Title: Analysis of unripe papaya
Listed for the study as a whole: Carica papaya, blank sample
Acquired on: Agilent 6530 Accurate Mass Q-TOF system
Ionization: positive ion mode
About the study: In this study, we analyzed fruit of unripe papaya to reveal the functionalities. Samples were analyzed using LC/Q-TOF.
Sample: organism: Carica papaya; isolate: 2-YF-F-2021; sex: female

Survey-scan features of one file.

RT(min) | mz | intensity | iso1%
10.11 | 131.930 | 1.5e3 | -
10.12 | 112.960 | 1.4e3 | -
10.13 | 186.961 | 1.6e3 | -
10.14 | 694.140 | 1.4e3 | -
10.15 | 130.925 | 1.5e3 | -
10.16 | 122.053 | 2.8e3 | -
10.16 | 113.963 | 2.3e3 | -
10.16 | 70.958 | 1.2e3 | -
10.16 | 186.958 | 1.3e3 | -
10.17 | 156.970 | 1.4e3 | -
10.19 | 186.967 | 1.4e3 | -
10.19 | 140.955 | 2.6e3 | -
10.20 | 99.926 | 1.2e3 | -
10.22 | 116.052 | 1.5e3 | -
10.22 | 114.982 | 2.0e3 | -
10.22 | 154.967 | 1.4e3 | -
10.23 | 156.974 | 1.2e3 | -
10.23 | 142.054 | 1.2e3 | -
10.24 | 121.138 | 1.5e3 | -
10.24 | 176.025 | 1.3e3 | -
10.26 | 191.955 | 1.6e3 | -
10.27 | 172.972 | 1.3e3 | -
10.29 | 191.955 | 1.8e3 | -
10.29 | 154.966 | 1.3e3 | -
10.29 | 99.927 | 1.3e3 | -
10.32 | 200.001 | 1.7e3 | -
10.33 | 204.984 | 1.2e3 | -
10.33 | 116.977 | 1.2e3 | -
10.34 | 172.973 | 1.4e3 | -
10.34 | 98.974 | 1.3e3 | -
10.35 | 191.955 | 1.5e3 | -
10.36 | 116.053 | 1.5e3 | -
10.36 | 130.926 | 1.3e3 | -
10.37 | 159.971 | 1.4e3 | -
10.37 | 191.956 | 1.3e3 | -
10.41 | 186.965 | 1.2e3 | -
10.44 | 172.973 | 1.2e3 | -
10.45 | 100.933 | 1.5e3 | -
10.45 | 204.986 | 1.2e3 | -
10.47 | 186.960 | 1.4e3 | -
10.47 | 116.979 | 1.3e3 | -
10.48 | 694.139 | 1.3e3 | -
10.48 | 111.984 | 1.4e3 | -
10.49 | 176.028 | 1.5e3 | -
10.49 | 189.966 | 1.2e3 | -
10.50 | 186.958 | 1.3e3 | -
10.51 | 159.968 | 1.2e3 | -
10.51 | 98.977 | 1.4e3 | -
10.54 | 159.970 | 1.4e3 | -
10.55 | 172.974 | 1.3e3 | -
10.57 | 112.957 | 1.6e3 | -
10.57 | 117.937 | 1.2e3 | -
10.58 | 116.053 | 1.8e3 | -
10.58 | 117.934 | 1.5e3 | -
10.59 | 186.960 | 1.3e3 | -
10.60 | 959.964 | 2.1e3 | -
10.60 | 176.027 | 1.5e3 | -
10.61 | 191.954 | 1.8e3 | -
10.63 | 154.969 | 1.4e3 | -
10.63 | 99.926 | 1.4e3 | -
10.63 | 159.969 | 1.4e3 | -
10.63 | 98.977 | 1.3e3 | -
10.69 | 186.964 | 1.4e3 | -
10.70 | 143.960 | 1.7e3 | -
10.70 | 99.969 | 1.4e3 | -
10.71 | 100.933 | 1.2e3 | -
10.72 | 191.955 | 1.8e3 | -
10.73 | 142.962 | 2.2e3 | -
10.75 | 156.972 | 1.3e3 | -
10.75 | 176.025 | 1.5e3 | -
10.78 | 154.967 | 1.3e3 | -
10.79 | 129.969 | 1.2e3 | -
10.80 | 131.933 | 1.2e3 | -
10.80 | 59.050 | 1.2e3 | -
10.82 | 98.974 | 1.3e3 | -
10.83 | 139.967 | 1.6e3 | -
10.84 | 140.956 | 2.8e3 | -
10.84 | 131.930 | 1.9e3 | -
10.84 | 100.932 | 1.3e3 | -
10.85 | 204.983 | 1.4e3 | -
10.87 | 172.972 | 1.4e3 | -
10.87 | 99.968 | 1.3e3 | -
10.87 | 189.964 | 1.2e3 | -
10.88 | 87.927 | 1.6e3 | -
10.89 | 172.973 | 1.3e3 | -
10.89 | 130.925 | 1.3e3 | -
10.92 | 176.027 | 1.5e3 | -
10.95 | 204.983 | 1.3e3 | -
10.95 | 199.999 | 2.6e3 | -
10.95 | 142.962 | 2.5e3 | -
10.95 | 88.932 | 2.4e3 | -
10.95 | 100.936 | 1.7e3 | -
10.95 | 59.050 | 1.4e3 | -
10.96 | 117.935 | 1.8e3 | -
10.96 | 959.963 | 1.9e3 | -
10.97 | 157.966 | 2.5e3 | -
10.97 | 139.965 | 1.9e3 | -
10.97 | 172.973 | 1.7e3 | -
10.97 | 159.970 | 1.4e3 | -
10.97 | 121.138 | 1.8e3 | -
10.98 | 142.964 | 2.0e3 | -
10.98 | 176.029 | 1.4e3 | -
10.99 | 189.969 | 1.5e3 | -
10.99 | 156.972 | 1.3e3 | -
11.00 | 204.985 | 1.4e3 | -
11.01 | 186.963 | 1.5e3 | -
11.02 | 122.053 | 3.0e3 | -
11.02 | 111.984 | 1.4e3 | -
11.03 | 184.984 | 1.4e3 | -
11.04 | 176.029 | 1.5e3 | -
11.04 | 99.928 | 1.2e3 | -
11.04 | 112.957 | 1.9e3 | -
11.07 | 99.968 | 1.6e3 | -
11.07 | 694.140 | 1.4e3 | -
11.08 | 117.937 | 1.4e3 | -
11.10 | 130.927 | 1.4e3 | -
11.11 | 100.935 | 1.3e3 | -
11.13 | 186.966 | 1.2e3 | -
11.14 | 172.974 | 1.4e3 | -
11.15 | 176.026 | 1.4e3 | -
11.15 | 130.927 | 1.2e3 | -
11.15 | 98.975 | 1.3e3 | -
11.15 | 100.932 | 1.3e3 | -
11.16 | 139.965 | 1.8e3 | -
11.16 | 159.967 | 1.2e3 | -
11.16 | 172.969 | 1.4e3 | -
11.17 | 186.961 | 1.5e3 | -
11.17 | 186.963 | 1.5e3 | -
11.18 | 140.955 | 2.7e3 | -
11.19 | 143.959 | 1.8e3 | -
11.20 | 131.930 | 1.4e3 | -
11.23 | 159.970 | 1.2e3 | -
11.23 | 139.964 | 1.9e3 | -
11.24 | 172.972 | 1.4e3 | -
11.26 | 117.935 | 1.9e3 | -
11.29 | 99.968 | 1.3e3 | -
11.29 | 98.973 | 1.3e3 | -
11.29 | 139.967 | 1.7e3 | -
11.29 | 186.962 | 1.5e3 | -
11.32 | 142.962 | 2.1e3 | -
11.32 | 100.934 | 1.7e3 | -
11.33 | 959.964 | 2.1e3 | -
11.33 | 186.965 | 1.4e3 | -
11.34 | 98.977 | 1.4e3 | -
11.34 | 140.955 | 2.5e3 | -
11.35 | 176.029 | 1.4e3 | -
11.37 | 112.958 | 1.6e3 | -
11.37 | 186.961 | 1.3e3 | -
11.37 | 176.025 | 1.3e3 | -
11.39 | 204.983 | 1.6e3 | -
11.40 | 130.926 | 1.6e3 | -
11.41 | 176.029 | 1.2e3 | -
11.43 | 131.930 | 1.4e3 | -
11.44 | 154.967 | 1.4e3 | -
11.44 | 191.954 | 2.0e3 | -
11.46 | 189.970 | 1.2e3 | -
11.47 | 140.955 | 2.7e3 | -
11.48 | 139.965 | 1.9e3 | -
11.49 | 100.936 | 1.4e3 | -
11.50 | 143.961 | 1.6e3 | -
11.52 | 204.982 | 1.4e3 | -
11.52 | 130.927 | 1.3e3 | -
11.53 | 121.139 | 1.6e3 | -
11.53 | 98.975 | 1.3e3 | -
11.58 | 112.958 | 1.7e3 | -
11.58 | 99.968 | 1.4e3 | -
11.58 | 172.973 | 1.3e3 | -
11.59 | 189.964 | 1.3e3 | -
11.60 | 100.933 | 1.4e3 | -
11.63 | 114.981 | 1.5e3 | -
11.64 | 172.975 | 1.4e3 | -
11.66 | 182.983 | 3.1e3 | -
11.66 | 204.984 | 1.5e3 | -
11.66 | 154.969 | 1.4e3 | -
11.68 | 169.048 | 1.3e3 | -
11.68 | 100.936 | 1.3e3 | -
11.68 | 139.965 | 1.6e3 | -
11.69 | 315.108 | 1.7e3 | -
11.69 | 143.958 | 1.5e3 | -
11.69 | 189.967 | 1.4e3 | -
11.69 | 186.962 | 1.6e3 | -
11.69 | 176.026 | 1.3e3 | -
11.69 | 154.965 | 1.3e3 | -
11.71 | 98.979 | 1.2e3 | -
11.71 | 233.981 | 1.4e3 | -
11.71 | 172.974 | 1.4e3 | -
11.73 | 204.980 | 1.2e3 | -
11.73 | 694.137 | 1.3e3 | -
11.74 | 121.139 | 1.9e3 | -
11.74 | 172.970 | 1.5e3 | -
11.76 | 98.979 | 1.3e3 | -
11.76 | 59.050 | 1.2e3 | -
11.79 | 176.030 | 1.4e3 | -
11.82 | 99.926 | 1.3e3 | -
11.82 | 315.107 | 1.8e3 | -
11.82 | 131.930 | 1.5e3 | -
11.82 | 463.976 | 1.3e3 | -
11.83 | 100.935 | 1.4e3 | -
11.85 | 186.962 | 1.7e3 | -
11.86 | 169.050 | 2.3e3 | -
11.88 | 143.959 | 1.4e3 | -
11.88 | 383.011 | 2.2e3 | -
11.90 | 139.969 | 1.2e3 | -
11.90 | 134.063 | 1.2e3 | -
11.90 | 170.043 | 1.3e3 | -
11.91 | 217.956 | 1.2e3 | -
11.92 | 189.971 | 1.3e3 | -
11.93 | 186.963 | 1.6e3 | -
11.94 | 172.971 | 1.4e3 | -
11.94 | 233.984 | 1.3e3 | -
11.95 | 142.962 | 1.8e3 | -
11.95 | 143.960 | 1.3e3 | -
11.97 | 172.968 | 1.3e3 | -
11.98 | 139.967 | 1.7e3 | -
11.98 | 100.942 | 1.3e3 | -
11.98 | 130.968 | 1.8e3 | -
11.98 | 189.971 | 1.4e3 | -
11.99 | 156.972 | 1.2e3 | -
12.00 | 130.966 | 2.6e3 | -
12.00 | 176.027 | 1.3e3 | -
12.01 | 113.962 | 1.4e3 | -
12.01 | 143.958 | 1.3e3 | -
12.03 | 87.925 | 2.0e3 | -
12.05 | 142.962 | 2.1e3 | -
12.05 | 139.965 | 1.6e3 | -
12.05 | 182.982 | 3.1e3 | -
12.05 | 150.045 | 1.3e3 | -
12.06 | 159.971 | 1.4e3 | -
12.07 | 959.964 | 2.0e3 | -
12.07 | 189.968 | 1.4e3 | -
12.07 | 204.984 | 1.7e3 | -
12.09 | 172.969 | 1.2e3 | -
12.10 | 312.087 | 1.4e3 | -
12.10 | 186.961 | 1.4e3 | -
12.11 | 130.925 | 1.6e3 | -
12.12 | 140.955 | 2.7e3 | -
12.13 | 121.138 | 1.5e3 | -
12.13 | 113.962 | 1.3e3 | -
12.13 | 222.954 | 1.2e3 | -
12.14 | 70.958 | 1.2e3 | -
12.15 | 189.966 | 1.3e3 | -
12.16 | 233.987 | 1.3e3 | -
12.17 | 99.927 | 1.3e3 | -
12.17 | 99.968 | 1.4e3 | -
12.18 | 186.965 | 1.4e3 | -
12.21 | 154.967 | 1.4e3 | -
12.22 | 139.967 | 1.5e3 | -
12.26 | 189.966 | 1.4e3 | -
12.27 | 172.973 | 1.4e3 | -
12.27 | 100.933 | 1.2e3 | -
12.27 | 186.962 | 1.6e3 | -
12.29 | 122.053 | 2.6e3 | -
12.29 | 140.957 | 2.6e3 | -
12.30 | 142.964 | 1.5e3 | -
12.31 | 112.957 | 1.6e3 | -
12.31 | 249.997 | 2.4e3 | -
12.31 | 131.929 | 2.1e3 | -
12.32 | 204.981 | 1.3e3 | -
12.32 | 142.962 | 1.7e3 | -
12.34 | 99.926 | 1.3e3 | -
12.34 | 189.965 | 1.4e3 | -
12.36 | 186.965 | 1.2e3 | -
12.38 | 204.983 | 1.5e3 | -
12.38 | 176.028 | 1.6e3 | -
12.38 | 154.969 | 1.3e3 | -
12.39 | 143.959 | 1.7e3 | -
12.39 | 77.502 | 1.3e3 | -
12.41 | 191.954 | 2.4e3 | -
12.41 | 159.970 | 1.3e3 | -
12.42 | 150.045 | 1.4e3 | -
12.42 | 116.053 | 2.4e3 | -
12.42 | 139.965 | 1.8e3 | -
12.43 | 959.964 | 2.2e3 | -
12.44 | 237.976 | 1.2e3 | -
12.44 | 114.982 | 1.7e3 | -
12.45 | 142.962 | 2.1e3 | -
12.45 | 237.980 | 1.2e3 | -
12.46 | 191.956 | 1.9e3 | -
12.47 | 99.927 | 1.5e3 | -
12.47 | 186.963 | 1.4e3 | -
12.47 | 98.974 | 1.2e3 | -
12.47 | 172.970 | 1.3e3 | -
12.49 | 140.954 | 3.0e3 | -
12.49 | 130.925 | 1.7e3 | -
12.49 | 189.967 | 1.5e3 | -
12.50 | 139.966 | 1.6e3 | -
12.51 | 199.999 | 2.2e3 | -
12.52 | 222.952 | 1.2e3 | -
12.54 | 172.974 | 1.3e3 | -
12.57 | 114.982 | 1.8e3 | -
12.58 | 130.927 | 1.6e3 | -
12.58 | 99.926 | 1.3e3 | -
12.60 | 237.977 | 1.2e3 | -
12.62 | 100.934 | 1.5e3 | -
12.62 | 186.962 | 1.2e3 | -
12.62 | 59.050 | 1.2e3 | -
12.62 | 122.053 | 2.9e3 | -
12.64 | 131.930 | 1.7e3 | -
12.66 | 159.970 | 1.2e3 | -
12.66 | 233.984 | 1.4e3 | -
12.67 | 204.982 | 1.3e3 | -
12.67 | 186.965 | 1.3e3 | -
12.68 | 176.027 | 1.4e3 | -
12.69 | 237.981 | 1.2e3 | -
12.69 | 130.966 | 1.9e3 | -
12.69 | 130.925 | 1.7e3 | -
12.70 | 204.981 | 1.4e3 | -
12.70 | 217.956 | 1.2e3 | -
12.72 | 154.967 | 1.3e3 | -
12.73 | 100.932 | 1.3e3 | -
12.73 | 189.969 | 1.3e3 | -
12.73 | 204.984 | 1.5e3 | -
12.73 | 237.982 | 1.2e3 | -
12.74 | 99.927 | 1.3e3 | -
12.76 | 176.030 | 1.4e3 | -
12.76 | 186.962 | 1.3e3 | -
12.77 | 139.964 | 1.7e3 | -
12.79 | 142.960 | 1.9e3 | -
12.79 | 116.053 | 2.3e3 | -
12.79 | 114.982 | 1.9e3 | -
12.80 | 204.983 | 1.6e3 | -
12.81 | 77.501 | 1.4e3 | -
12.81 | 172.971 | 1.5e3 | -
12.82 | 237.978 | 1.6e3 | -
12.83 | 154.967 | 1.3e3 | -
12.83 | 70.958 | 1.3e3 | -
12.85 | 191.954 | 2.2e3 | -
12.86 | 130.965 | 1.9e3 | -
12.88 | 112.956 | 1.4e3 | -
12.90 | 157.965 | 2.1e3 | -
12.91 | 112.957 | 1.6e3 | -
12.92 | 139.967 | 1.4e3 | -
12.93 | 186.964 | 1.4e3 | -
12.94 | 142.962 | 1.7e3 | -
12.95 | 100.933 | 1.4e3 | -
12.95 | 143.959 | 1.5e3 | -
12.95 | 154.965 | 1.3e3 | -
12.95 | 233.985 | 1.2e3 | -
12.99 | 176.028 | 1.2e3 | -
13.00 | 140.957 | 2.2e3 | -
13.00 | 172.971 | 1.3e3 | -
13.01 | 130.964 | 1.9e3 | -
13.02 | 112.957 | 1.5e3 | -
13.02 | 109.945 | 1.2e3 | -
13.03 | 139.967 | 1.4e3 | -
13.04 | 99.926 | 1.4e3 | -
13.05 | 176.029 | 1.2e3 | -
13.05 | 142.962 | 1.6e3 | -
13.06 | 189.966 | 1.3e3 | -
13.07 | 186.965 | 1.5e3 | -
13.09 | 139.967 | 1.5e3 | -
13.09 | 186.960 | 1.3e3 | -
13.09 | 237.981 | 1.2e3 | -
13.13 | 154.967 | 1.2e3 | -
13.14 | 191.954 | 2.1e3 | -
13.15 | 189.968 | 1.2e3 | -
13.16 | 140.954 | 3.0e3 | -
13.16 | 150.045 | 1.5e3 | -
13.17 | 130.966 | 2.1e3 | -
13.17 | 59.050 | 1.3e3 | -
13.19 | 200.000 | 1.8e3 | -
13.19 | 186.963 | 1.4e3 | -
13.19 | 112.955 | 1.2e3 | -
13.20 | 70.958 | 1.4e3 | -
13.20 | 143.960 | 1.3e3 | -
13.20 | 217.956 | 1.2e3 | -
13.21 | 139.965 | 1.6e3 | -
13.21 | 142.962 | 1.6e3 | -
13.21 | 124.962 | 1.2e3 | -
13.22 | 204.983 | 1.3e3 | -
13.23 | 139.970 | 1.3e3 | -
13.23 | 189.969 | 1.2e3 | -
13.24 | 186.965 | 1.5e3 | -
13.27 | 154.967 | 1.3e3 | -
13.30 | 189.967 | 1.4e3 | -
13.30 | 172.972 | 1.2e3 | -
13.31 | 99.926 | 1.5e3 | -
13.31 | 204.984 | 1.4e3 | -
13.32 | 143.958 | 1.3e3 | -
13.33 | 249.995 | 2.5e3 | -
13.35 | 959.964 | 1.8e3 | -
13.35 | 189.967 | 1.2e3 | -
13.36 | 100.934 | 1.3e3 | -
13.38 | 172.973 | 1.5e3 | -
13.38 | 139.966 | 1.3e3 | -
13.39 | 130.968 | 1.7e3 | -
13.39 | 199.998 | 1.6e3 | -
13.41 | 176.028 | 1.3e3 | -
13.42 | 371.235 | 1.3e3 | -
13.42 | 112.958 | 1.2e3 | -
13.44 | 154.965 | 1.4e3 | -
13.45 | 186.963 | 1.3e3 | -
13.46 | 249.995 | 2.2e3 | -
13.54 | 112.957 | 1.4e3 | -
13.54 | 142.962 | 1.7e3 | -
13.54 | 959.964 | 1.7e3 | -
13.55 | 139.965 | 2.0e3 | -
13.57 | 154.967 | 1.4e3 | -
13.59 | 131.930 | 1.5e3 | -
13.59 | 186.963 | 1.4e3 | -
